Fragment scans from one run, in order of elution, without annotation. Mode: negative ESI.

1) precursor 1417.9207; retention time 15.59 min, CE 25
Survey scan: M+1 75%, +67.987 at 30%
```text
- 78.958 <9>
- 152.995 <36>
- 172.005 <4>
- 235.787 <4>
- 253.218 <100>
- 279.234 <91>
- 389.214 <17>
- 415.227 <18>
- 469.060 <5>
- 487.940 <4>
- 801.415 <9>
- 827.434 <29>
- 853.448 <8>
- 1417.925 <57>
```

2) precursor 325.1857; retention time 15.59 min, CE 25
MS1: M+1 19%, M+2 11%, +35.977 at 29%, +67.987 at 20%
```text
- 144.903 <3>
- 189.008 <22>
- 244.887 <3>
- 279.855 <3>
- 325.185 <100>
```

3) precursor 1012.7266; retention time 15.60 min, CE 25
```text
- 78.958 <11>
- 112.985 <100>
- 138.836 <8>
- 168.043 <33>
- 249.721 <8>
- 281.250 <51>
- 282.252 <15>
- 283.263 <9>
- 668.528 <13>
- 669.538 <26>
- 670.543 <40>
- 952.799 <94>
```

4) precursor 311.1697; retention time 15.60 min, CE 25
```text
- 146.961 <8>
- 174.956 <100>
- 242.945 <3>
- 311.169 <27>
```

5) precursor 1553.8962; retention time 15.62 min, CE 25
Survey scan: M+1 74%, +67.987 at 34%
```text
- 126.802 <29>
- 142.101 <34>
- 216.364 <39>
- 253.218 <100>
- 279.234 <98>
- 900.350 <37>
- 1321.276 <41>
- 1417.912 <71>
```

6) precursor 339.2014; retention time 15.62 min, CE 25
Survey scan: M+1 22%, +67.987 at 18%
```text
- 130.838 <3>
- 163.002 <3>
- 184.832 <3>
- 203.936 <5>
- 315.132 <3>
- 339.201 <100>
```

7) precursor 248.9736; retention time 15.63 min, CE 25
```text
- 112.985 <78>
- 180.911 <3>
- 248.974 <100>
```

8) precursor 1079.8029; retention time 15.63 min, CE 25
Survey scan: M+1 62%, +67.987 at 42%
```text
- 91.992 <3>
- 112.985 <100>
- 137.007 <4>
- 143.143 <4>
- 241.883 <4>
- 484.442 <4>
- 706.420 <4>
- 951.791 <5>
```

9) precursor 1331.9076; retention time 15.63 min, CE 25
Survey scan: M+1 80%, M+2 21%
```text
- 78.958 <31>
- 85.953 <16>
- 152.995 <54>
- 227.202 <18>
- 253.217 <100>
- 267.235 <21>
- 336.393 <15>
- 389.211 <37>
- 631.319 <18>
- 1007.120 <17>
- 1331.908 <28>
```

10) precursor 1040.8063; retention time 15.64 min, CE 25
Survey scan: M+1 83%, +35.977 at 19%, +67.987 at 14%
```text
- 107.957 <18>
- 112.985 <18>
- 220.136 <18>
- 281.249 <100>
- 282.254 <29>
- 283.244 <36>
- 293.856 <18>
- 301.903 <62>
- 327.233 <98>
- 1040.808 <61>
```

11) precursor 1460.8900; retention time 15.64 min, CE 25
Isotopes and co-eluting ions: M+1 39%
```text
- 124.167 <50>
- 217.862 <54>
- 253.218 <100>
- 784.612 <63>
- 1392.932 <92>
```

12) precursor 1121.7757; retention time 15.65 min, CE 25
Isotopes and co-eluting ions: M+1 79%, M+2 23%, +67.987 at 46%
```text
- 112.985 <100>
- 118.838 <7>
- 161.211 <7>
- 180.973 <11>
- 301.796 <8>
- 342.980 <9>
- 344.740 <8>
- 395.955 <8>
- 418.792 <7>
- 473.071 <7>
- 865.249 <9>
```

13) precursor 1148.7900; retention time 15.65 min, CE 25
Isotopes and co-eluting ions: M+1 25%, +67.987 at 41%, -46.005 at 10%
```text
- 112.985 <100>
- 180.973 <9>
- 270.102 <5>
- 696.751 <5>
```

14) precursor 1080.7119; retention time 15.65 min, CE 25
```text
- 92.634 <3>
- 112.985 <100>
```

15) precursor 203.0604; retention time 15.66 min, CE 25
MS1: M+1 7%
```text
- 114.938 <11>
- 118.965 <10>
- 156.999 <5>
- 158.997 <4>
- 160.892 <5>
- 161.013 <100>
- 203.060 <24>
```

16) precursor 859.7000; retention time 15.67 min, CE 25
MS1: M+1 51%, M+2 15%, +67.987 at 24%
```text
- 78.958 <8>
- 103.856 <5>
- 168.043 <18>
- 255.234 <12>
- 256.238 <8>
- 416.074 <6>
- 677.987 <6>
- 711.854 <6>
- 799.673 <100>
```

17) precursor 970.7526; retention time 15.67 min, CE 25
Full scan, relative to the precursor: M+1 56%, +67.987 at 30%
```text
- 112.985 <18>
- 253.221 <12>
- 281.250 <100>
- 301.904 <18>
- 421.407 <46>
- 910.726 <40>
```

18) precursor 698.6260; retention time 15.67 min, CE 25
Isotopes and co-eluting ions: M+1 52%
```text
- 92.923 <30>
- 194.878 <31>
- 214.068 <100>
- 253.217 <33>
- 529.107 <37>
- 652.655 <58>
```

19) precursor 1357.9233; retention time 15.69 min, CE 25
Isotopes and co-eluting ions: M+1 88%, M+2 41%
```text
- 78.958 <23>
- 152.995 <38>
- 253.218 <100>
- 267.234 <30>
- 389.211 <35>
- 403.227 <9>
- 407.223 <13>
- 421.235 <5>
- 643.437 <15>
- 657.451 <14>
- 1357.911 <10>
```

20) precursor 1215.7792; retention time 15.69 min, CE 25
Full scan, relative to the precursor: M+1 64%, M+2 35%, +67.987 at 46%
```text
- 112.985 <100>
- 166.211 <8>
- 172.090 <10>
- 180.973 <17>
- 217.852 <9>
- 559.606 <9>
- 734.558 <12>
```

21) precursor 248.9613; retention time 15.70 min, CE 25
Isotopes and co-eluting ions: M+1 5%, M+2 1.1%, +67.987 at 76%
```text
- 112.985 <100>
```

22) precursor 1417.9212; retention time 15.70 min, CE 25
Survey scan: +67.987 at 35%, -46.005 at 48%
```text
- 78.958 <10>
- 110.940 <7>
- 152.995 <32>
- 253.218 <100>
- 277.220 <11>
- 279.234 <62>
- 281.254 <7>
- 389.210 <19>
- 564.364 <8>
- 827.438 <16>
- 853.442 <9>
- 1417.918 <41>
```

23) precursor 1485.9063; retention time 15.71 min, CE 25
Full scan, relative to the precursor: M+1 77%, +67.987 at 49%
```text
- 253.217 <100>
- 279.234 <56>
- 294.939 <29>
- 439.215 <26>
```

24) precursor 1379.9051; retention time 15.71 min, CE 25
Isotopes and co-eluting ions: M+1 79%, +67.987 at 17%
```text
- 78.958 <7>
- 109.948 <7>
- 152.996 <17>
- 174.919 <8>
- 176.819 <9>
- 253.218 <100>
- 267.234 <27>
- 389.211 <18>
- 526.291 <8>
- 801.402 <17>
- 815.430 <20>
- 1379.904 <40>
```

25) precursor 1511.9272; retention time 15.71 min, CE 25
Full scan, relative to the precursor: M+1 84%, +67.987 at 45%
```text
- 78.958 <22>
- 97.289 <22>
- 104.678 <21>
- 152.996 <33>
- 253.218 <68>
- 260.643 <26>
- 279.234 <100>
- 302.196 <26>
- 323.066 <24>
- 373.552 <25>
- 434.602 <27>
- 825.989 <26>
- 1121.366 <26>
- 1443.926 <45>
```

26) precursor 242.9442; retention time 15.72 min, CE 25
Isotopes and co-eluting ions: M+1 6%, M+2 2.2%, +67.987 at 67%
```text
- 146.961 <28>
- 174.956 <100>
```

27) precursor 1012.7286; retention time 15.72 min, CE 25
```text
- 78.958 <13>
- 112.985 <55>
- 168.043 <27>
- 281.250 <38>
- 282.254 <15>
- 283.265 <19>
- 284.268 <8>
- 667.522 <9>
- 668.526 <16>
- 669.539 <16>
- 670.542 <36>
- 688.549 <4>
- 951.800 <5>
- 952.797 <100>
```

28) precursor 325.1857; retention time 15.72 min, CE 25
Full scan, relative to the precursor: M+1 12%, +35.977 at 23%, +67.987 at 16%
```text
- 136.089 <2>
- 146.961 <3>
- 148.167 <3>
- 188.991 <3>
- 189.008 <18>
- 267.268 <3>
- 301.904 <8>
- 325.185 <100>
```

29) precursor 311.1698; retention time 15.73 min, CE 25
```text
- 146.961 <7>
- 174.956 <100>
- 242.944 <4>
- 311.169 <25>
```

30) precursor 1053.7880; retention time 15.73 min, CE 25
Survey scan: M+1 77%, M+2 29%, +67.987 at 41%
```text
- 76.008 <9>
- 109.867 <8>
- 112.985 <100>
- 141.839 <8>
- 180.115 <8>
- 298.711 <10>
- 345.886 <9>
- 416.966 <8>
- 425.403 <9>
- 486.374 <10>
```

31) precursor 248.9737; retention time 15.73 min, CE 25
```text
- 112.985 <100>
- 180.910 <3>
- 248.974 <97>
```

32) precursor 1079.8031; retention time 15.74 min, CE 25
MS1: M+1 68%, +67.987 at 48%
```text
- 112.985 <100>
- 138.011 <4>
- 259.096 <4>
- 333.725 <5>
- 357.736 <5>
- 894.007 <5>
- 951.784 <6>
```

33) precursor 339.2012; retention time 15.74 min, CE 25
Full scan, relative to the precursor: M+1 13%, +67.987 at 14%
```text
- 126.904 <4>
- 138.179 <5>
- 141.185 <4>
- 144.081 <4>
- 202.964 <4>
- 301.948 <9>
- 339.201 <100>
```

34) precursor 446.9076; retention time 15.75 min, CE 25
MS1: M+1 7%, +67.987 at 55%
```text
- 99.465 <4>
- 101.724 <5>
- 174.956 <100>
- 214.466 <10>
- 214.486 <5>
- 220.414 <4>
- 242.944 <37>
```

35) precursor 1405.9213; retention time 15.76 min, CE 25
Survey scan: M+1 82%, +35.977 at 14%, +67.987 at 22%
```text
- 144.860 <12>
- 152.995 <34>
- 239.196 <12>
- 253.218 <100>
- 267.234 <44>
- 279.234 <52>
- 383.687 <13>
- 389.213 <21>
- 585.459 <13>
- 779.583 <16>
- 815.422 <22>
- 946.564 <15>
```

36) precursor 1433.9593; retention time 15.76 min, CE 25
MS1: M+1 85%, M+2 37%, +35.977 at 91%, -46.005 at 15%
```text
- 78.958 <40>
- 152.995 <100>
- 185.939 <27>
- 253.218 <100>
- 267.234 <54>
- 279.234 <69>
- 301.953 <55>
- 345.130 <26>
- 1198.667 <33>
```

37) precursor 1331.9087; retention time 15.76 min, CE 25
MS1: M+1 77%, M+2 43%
```text
- 78.958 <24>
- 141.137 <26>
- 152.996 <59>
- 153.864 <29>
- 227.202 <37>
- 253.219 <100>
- 389.212 <37>
- 813.816 <31>
```

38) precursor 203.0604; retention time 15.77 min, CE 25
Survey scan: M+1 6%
```text
- 114.938 <11>
- 118.966 <10>
- 156.999 <7>
- 158.998 <5>
- 160.893 <7>
- 161.013 <100>
- 203.060 <29>
```

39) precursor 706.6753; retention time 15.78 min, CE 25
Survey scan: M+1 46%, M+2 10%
```text
- 137.358 <55>
- 151.225 <46>
- 176.912 <50>
- 215.697 <100>
- 269.521 <54>
- 618.586 <52>
```

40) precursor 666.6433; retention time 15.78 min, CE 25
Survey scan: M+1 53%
```text
- 77.386 <100>
- 150.942 <92>
- 170.211 <95>
- 265.991 <89>
```

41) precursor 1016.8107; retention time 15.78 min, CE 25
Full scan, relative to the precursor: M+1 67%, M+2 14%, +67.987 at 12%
```text
- 86.906 <16>
- 130.120 <17>
- 216.889 <17>
- 303.235 <58>
- 305.250 <100>
- 331.268 <45>
- 753.271 <19>
- 1016.817 <83>
```

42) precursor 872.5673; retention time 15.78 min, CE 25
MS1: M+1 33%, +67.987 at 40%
```text
- 112.985 <100>
- 150.018 <17>
- 155.194 <20>
- 209.127 <18>
- 520.582 <17>
- 707.252 <18>
```

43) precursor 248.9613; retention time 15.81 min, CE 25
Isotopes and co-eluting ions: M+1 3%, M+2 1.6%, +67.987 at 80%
```text
- 112.985 <100>
```

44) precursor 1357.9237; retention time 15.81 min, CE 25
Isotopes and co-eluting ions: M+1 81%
```text
- 78.958 <26>
- 152.996 <47>
- 215.084 <11>
- 227.203 <5>
- 253.218 <100>
- 267.235 <25>
- 279.234 <15>
- 389.212 <27>
- 403.226 <9>
- 407.223 <11>
- 643.441 <16>
- 657.450 <8>
- 857.104 <5>
- 1357.917 <11>
```

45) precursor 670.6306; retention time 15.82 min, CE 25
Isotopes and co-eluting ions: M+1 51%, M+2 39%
```text
- 88.028 <54>
- 99.466 <54>
- 107.798 <54>
- 111.545 <49>
- 115.183 <53>
- 131.128 <56>
- 174.473 <59>
- 216.282 <51>
- 216.306 <100>
- 613.837 <65>
```

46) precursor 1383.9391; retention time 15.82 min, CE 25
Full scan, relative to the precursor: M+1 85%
```text
- 78.958 <29>
- 152.995 <48>
- 253.218 <100>
- 267.234 <39>
- 279.234 <56>
- 389.211 <30>
- 403.227 <10>
- 407.222 <7>
- 415.226 <17>
- 643.440 <8>
- 657.450 <13>
- 669.451 <18>
- 683.469 <7>
- 1383.939 <14>
```

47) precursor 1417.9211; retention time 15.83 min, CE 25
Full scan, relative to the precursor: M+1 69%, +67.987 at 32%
```text
- 108.952 <22>
- 152.995 <39>
- 253.219 <100>
- 279.234 <46>
- 281.249 <24>
- 383.719 <25>
- 507.592 <24>
- 1009.329 <25>
- 1403.615 <24>
- 1417.912 <48>
```

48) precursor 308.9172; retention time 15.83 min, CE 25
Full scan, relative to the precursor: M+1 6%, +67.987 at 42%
```text
- 104.953 <100>
- 112.985 <16>
- 125.962 <9>
- 174.956 <16>
- 178.949 <17>
- 215.136 <12>
- 215.156 <7>
- 240.866 <9>
- 262.131 <8>
```

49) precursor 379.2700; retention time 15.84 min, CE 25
```text
- 146.961 <4>
- 174.956 <100>
- 242.945 <14>
- 311.170 <7>
```

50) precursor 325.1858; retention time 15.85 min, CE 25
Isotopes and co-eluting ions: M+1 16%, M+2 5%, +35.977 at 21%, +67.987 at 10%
```text
- 81.898 <2>
- 91.900 <2>
- 104.953 <3>
- 170.102 <2>
- 174.954 <2>
- 189.008 <18>
- 216.010 <4>
- 325.185 <100>
```

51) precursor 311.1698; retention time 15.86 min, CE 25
```text
- 146.961 <10>
- 174.956 <100>
- 242.944 <3>
- 311.169 <29>
```

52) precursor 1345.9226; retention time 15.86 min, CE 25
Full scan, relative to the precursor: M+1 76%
```text
- 78.958 <30>
- 152.996 <54>
- 199.171 <6>
- 227.202 <39>
- 253.218 <100>
- 281.250 <36>
- 363.197 <13>
- 389.212 <35>
- 407.222 <15>
- 417.243 <7>
- 617.422 <14>
- 643.437 <6>
- 645.451 <6>
- 671.469 <15>
```

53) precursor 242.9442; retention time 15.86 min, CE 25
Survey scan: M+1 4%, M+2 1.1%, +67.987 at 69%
```text
- 146.961 <25>
- 174.956 <100>
```

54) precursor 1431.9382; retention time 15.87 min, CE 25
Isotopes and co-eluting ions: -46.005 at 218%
```text
- 102.951 <15>
- 133.128 <16>
- 152.996 <30>
- 210.100 <15>
- 253.218 <69>
- 267.234 <43>
- 279.234 <100>
- 415.226 <22>
- 544.229 <14>
- 820.437 <15>
- 954.620 <14>
- 1036.503 <16>
- 1352.787 <18>
- 1431.927 <42>
```

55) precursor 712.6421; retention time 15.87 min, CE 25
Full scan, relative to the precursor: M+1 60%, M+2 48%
```text
- 115.139 <58>
- 301.950 <100>
- 304.917 <73>
- 324.786 <67>
- 427.301 <57>
```

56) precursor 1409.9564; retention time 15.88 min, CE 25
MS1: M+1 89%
```text
- 78.958 <50>
- 152.995 <82>
- 253.218 <96>
- 267.234 <63>
- 279.234 <100>
- 281.250 <12>
- 389.210 <29>
- 403.229 <13>
- 415.227 <31>
- 433.240 <11>
- 657.450 <13>
- 669.458 <15>
- 683.475 <16>
- 1409.947 <20>
```

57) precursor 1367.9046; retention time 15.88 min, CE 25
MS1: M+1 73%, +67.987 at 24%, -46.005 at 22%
```text
- 78.958 <7>
- 152.995 <27>
- 165.112 <6>
- 227.202 <30>
- 253.218 <100>
- 281.250 <28>
- 389.212 <24>
- 417.241 <7>
- 498.452 <6>
- 657.741 <8>
- 775.398 <13>
- 829.450 <12>
- 850.955 <6>
- 1367.911 <58>
```

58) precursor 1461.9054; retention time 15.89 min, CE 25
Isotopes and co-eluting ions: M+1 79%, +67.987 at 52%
```text
- 78.958 <9>
- 152.995 <24>
- 196.816 <7>
- 253.218 <100>
- 281.249 <20>
- 389.212 <27>
- 394.025 <8>
- 729.524 <10>
- 801.403 <17>
- 829.444 <21>
- 1163.504 <10>
- 1321.385 <9>
- 1393.921 <39>
```

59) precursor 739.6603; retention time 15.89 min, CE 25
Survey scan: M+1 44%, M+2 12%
```text
- 77.330 <81>
- 79.761 <96>
- 100.824 <88>
- 235.672 <100>
- 418.643 <100>
```

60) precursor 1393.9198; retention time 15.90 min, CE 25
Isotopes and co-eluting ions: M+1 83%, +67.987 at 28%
```text
- 78.958 <5>
- 152.995 <21>
- 253.218 <100>
- 254.945 <4>
- 281.250 <25>
- 389.212 <21>
- 417.244 <4>
- 801.412 <17>
- 829.444 <18>
- 1393.919 <37>
```

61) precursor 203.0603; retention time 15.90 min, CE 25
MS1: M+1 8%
```text
- 114.938 <12>
- 118.966 <9>
- 156.999 <8>
- 158.997 <6>
- 160.892 <9>
- 161.013 <100>
- 203.060 <25>
```

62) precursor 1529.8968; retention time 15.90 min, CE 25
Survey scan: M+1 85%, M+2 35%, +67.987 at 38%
```text
- 114.487 <15>
- 152.996 <18>
- 160.960 <13>
- 250.196 <13>
- 253.219 <100>
- 281.251 <34>
- 389.210 <24>
- 421.313 <14>
- 537.241 <15>
- 618.322 <14>
- 801.407 <20>
- 829.447 <21>
- 1161.554 <13>
- 1393.911 <49>
```

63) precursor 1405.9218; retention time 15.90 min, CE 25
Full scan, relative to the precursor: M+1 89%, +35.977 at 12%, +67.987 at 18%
```text
- 151.097 <44>
- 182.942 <47>
- 253.219 <100>
- 389.214 <49>
- 1337.878 <47>
```

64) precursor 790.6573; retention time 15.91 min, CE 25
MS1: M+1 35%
```text
- 112.985 <100>
- 255.234 <57>
- 281.251 <45>
- 301.904 <32>
- 730.577 <33>
- 769.610 <20>
```

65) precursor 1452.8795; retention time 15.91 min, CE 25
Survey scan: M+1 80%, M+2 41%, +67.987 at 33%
```text
- 152.996 <33>
- 217.856 <35>
- 253.218 <100>
- 291.026 <35>
- 389.214 <52>
- 725.228 <35>
- 830.442 <36>
- 1337.078 <34>
- 1394.915 <42>
```

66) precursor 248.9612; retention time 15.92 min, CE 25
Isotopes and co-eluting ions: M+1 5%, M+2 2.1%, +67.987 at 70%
```text
- 112.985 <100>
```

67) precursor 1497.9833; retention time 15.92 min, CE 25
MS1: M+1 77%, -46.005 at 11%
```text
- 78.958 <43>
- 152.996 <65>
- 279.233 <100>
- 281.250 <42>
- 327.236 <18>
- 392.884 <16>
- 415.227 <32>
- 417.242 <13>
- 466.328 <14>
```

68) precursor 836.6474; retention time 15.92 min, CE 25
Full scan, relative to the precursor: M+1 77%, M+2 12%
```text
- 115.920 <100>
- 158.975 <84>
- 170.101 <14>
- 327.384 <15>
- 813.635 <16>
- 833.836 <14>
```

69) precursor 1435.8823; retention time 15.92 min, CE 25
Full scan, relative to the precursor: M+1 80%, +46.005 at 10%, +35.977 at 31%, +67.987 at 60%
```text
- 78.958 <30>
- 152.996 <58>
- 253.218 <72>
- 267.234 <23>
- 279.234 <100>
- 281.251 <40>
- 389.213 <33>
- 410.026 <14>
- 415.229 <24>
- 542.126 <17>
- 829.443 <19>
- 833.403 <16>
- 1367.907 <53>
```

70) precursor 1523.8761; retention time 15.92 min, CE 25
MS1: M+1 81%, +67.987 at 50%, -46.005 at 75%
```text
- 93.721 <60>
- 105.227 <55>
- 122.451 <61>
- 135.579 <66>
- 135.820 <60>
- 237.565 <80>
- 253.219 <100>
- 255.481 <60>
- 300.109 <71>
- 312.028 <72>
- 344.945 <78>
- 412.935 <88>
- 707.190 <65>
```

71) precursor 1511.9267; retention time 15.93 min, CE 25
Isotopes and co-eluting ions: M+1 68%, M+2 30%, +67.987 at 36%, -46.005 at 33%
```text
- 81.777 <23>
- 106.093 <23>
- 111.280 <26>
- 116.024 <26>
- 149.539 <23>
- 252.877 <27>
- 253.218 <100>
- 281.250 <30>
- 322.749 <24>
- 364.072 <26>
- 536.887 <30>
- 701.487 <32>
- 783.772 <26>
- 1443.936 <39>
```

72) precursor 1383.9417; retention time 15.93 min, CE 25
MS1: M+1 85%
```text
- 78.958 <39>
- 96.968 <10>
- 101.091 <10>
- 152.995 <63>
- 253.218 <100>
- 255.949 <10>
- 267.234 <34>
- 279.235 <45>
- 281.250 <12>
- 389.211 <34>
- 404.398 <10>
- 415.226 <20>
- 669.457 <17>
- 671.436 <13>
```

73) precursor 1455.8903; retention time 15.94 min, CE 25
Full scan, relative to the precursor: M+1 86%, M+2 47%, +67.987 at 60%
```text
- 190.158 <19>
- 253.218 <43>
- 288.922 <26>
- 326.936 <23>
- 344.947 <39>
- 436.997 <100>
- 863.384 <58>
- 891.411 <38>
- 1113.074 <30>
- 1455.875 <58>
```

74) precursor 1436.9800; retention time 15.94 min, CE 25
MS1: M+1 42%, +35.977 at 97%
```text
- 78.958 <61>
- 131.077 <18>
- 152.995 <95>
- 253.218 <71>
- 267.234 <32>
- 268.237 <21>
- 279.235 <100>
- 280.239 <19>
- 281.249 <20>
- 285.704 <17>
- 389.208 <21>
- 415.229 <44>
- 1117.333 <19>
```

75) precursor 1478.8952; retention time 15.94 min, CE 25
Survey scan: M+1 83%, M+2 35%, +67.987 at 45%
```text
- 78.958 <26>
- 134.046 <27>
- 152.995 <26>
- 230.161 <27>
- 253.218 <100>
- 281.249 <57>
- 439.345 <26>
- 612.553 <31>
- 988.960 <30>
```

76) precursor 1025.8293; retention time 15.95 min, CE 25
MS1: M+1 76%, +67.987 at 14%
```text
- 168.043 <14>
- 285.975 <11>
- 295.265 <20>
- 445.698 <13>
- 669.536 <36>
- 691.882 <15>
- 706.543 <14>
- 965.812 <100>
```

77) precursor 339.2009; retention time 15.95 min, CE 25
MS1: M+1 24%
```text
- 75.876 <5>
- 214.922 <7>
- 339.201 <100>
```

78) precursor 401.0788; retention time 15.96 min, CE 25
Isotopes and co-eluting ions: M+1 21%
```text
- 112.985 <39>
- 114.145 <20>
- 122.928 <18>
- 301.948 <29>
- 313.100 <36>
- 331.109 <100>
- 357.089 <53>
```

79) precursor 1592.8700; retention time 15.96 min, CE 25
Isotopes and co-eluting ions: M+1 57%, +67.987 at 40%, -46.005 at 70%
```text
- 80.486 <66>
- 86.316 <57>
- 93.752 <68>
- 116.535 <56>
- 301.943 <100>
```

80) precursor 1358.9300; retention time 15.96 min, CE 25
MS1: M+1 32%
```text
- 152.995 <62>
- 177.912 <46>
- 253.220 <100>
- 281.821 <49>
- 456.043 <67>
- 655.339 <52>
```

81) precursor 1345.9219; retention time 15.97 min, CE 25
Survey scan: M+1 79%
```text
- 78.958 <31>
- 152.995 <56>
- 227.202 <33>
- 253.218 <100>
- 255.234 <19>
- 281.250 <26>
- 363.196 <11>
- 389.211 <35>
- 407.222 <14>
- 617.423 <13>
- 643.439 <10>
- 645.451 <11>
- 671.470 <11>
- 1345.920 <17>
```

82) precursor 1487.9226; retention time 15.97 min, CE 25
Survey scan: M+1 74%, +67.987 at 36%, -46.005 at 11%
```text
- 139.016 <11>
- 152.996 <33>
- 226.219 <13>
- 253.218 <100>
- 279.233 <73>
- 281.250 <43>
- 389.211 <21>
- 430.660 <15>
- 647.026 <15>
- 801.412 <19>
- 827.426 <15>
- 829.453 <18>
- 981.870 <16>
- 1419.936 <59>
```

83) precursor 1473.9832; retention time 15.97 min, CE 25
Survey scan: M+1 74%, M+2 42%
```text
- 78.054 <11>
- 78.958 <51>
- 124.953 <12>
- 130.058 <14>
- 152.996 <81>
- 216.009 <18>
- 237.904 <14>
- 253.218 <60>
- 279.234 <100>
- 281.250 <52>
- 415.229 <46>
- 958.682 <13>
- 1439.623 <14>
```

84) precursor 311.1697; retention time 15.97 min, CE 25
```text
- 146.961 <8>
- 174.956 <100>
- 215.808 <5>
- 223.041 <15>
- 241.052 <10>
- 242.945 <4>
- 267.031 <13>
- 311.170 <75>
```

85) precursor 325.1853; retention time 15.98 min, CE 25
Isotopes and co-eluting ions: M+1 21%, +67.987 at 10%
```text
- 189.008 <4>
- 301.947 <6>
- 325.185 <100>
```

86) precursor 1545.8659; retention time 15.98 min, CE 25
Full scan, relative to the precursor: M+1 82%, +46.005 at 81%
```text
- 133.764 <69>
- 146.896 <78>
- 217.856 <100>
- 446.069 <81>
```

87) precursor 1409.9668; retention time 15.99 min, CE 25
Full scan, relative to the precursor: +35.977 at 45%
```text
- 78.958 <33>
- 92.040 <8>
- 130.912 <8>
- 152.996 <50>
- 244.058 <8>
- 253.218 <100>
- 267.234 <37>
- 279.233 <50>
- 281.249 <32>
- 389.211 <30>
- 407.222 <15>
- 415.220 <16>
- 560.126 <10>
- 1136.518 <9>
```

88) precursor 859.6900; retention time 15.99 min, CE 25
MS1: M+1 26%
```text
- 168.043 <13>
- 187.185 <8>
- 269.848 <11>
- 396.249 <10>
- 470.404 <10>
- 553.731 <10>
- 799.674 <100>
```

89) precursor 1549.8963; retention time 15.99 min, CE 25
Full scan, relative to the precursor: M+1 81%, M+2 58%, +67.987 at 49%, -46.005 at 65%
```text
- 88.876 <69>
- 253.221 <67>
- 311.958 <65>
- 412.935 <100>
- 946.148 <71>
- 1140.189 <78>
- 1469.569 <70>
```

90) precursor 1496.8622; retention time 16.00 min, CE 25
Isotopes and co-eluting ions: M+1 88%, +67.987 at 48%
```text
- 89.548 <81>
- 149.883 <94>
- 171.472 <80>
- 192.749 <82>
- 197.624 <89>
- 212.712 <82>
- 281.246 <100>
```

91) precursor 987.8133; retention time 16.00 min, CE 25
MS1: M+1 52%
```text
- 119.954 <29>
- 217.849 <35>
- 372.442 <30>
- 433.220 <30>
- 671.547 <58>
- 927.791 <100>
```

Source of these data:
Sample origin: Homo sapiens
Acquired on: ABI Sciex 6600 TripleTOF
Strain: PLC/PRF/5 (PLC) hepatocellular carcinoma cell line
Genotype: wild type
Material: Cultured cells
Sample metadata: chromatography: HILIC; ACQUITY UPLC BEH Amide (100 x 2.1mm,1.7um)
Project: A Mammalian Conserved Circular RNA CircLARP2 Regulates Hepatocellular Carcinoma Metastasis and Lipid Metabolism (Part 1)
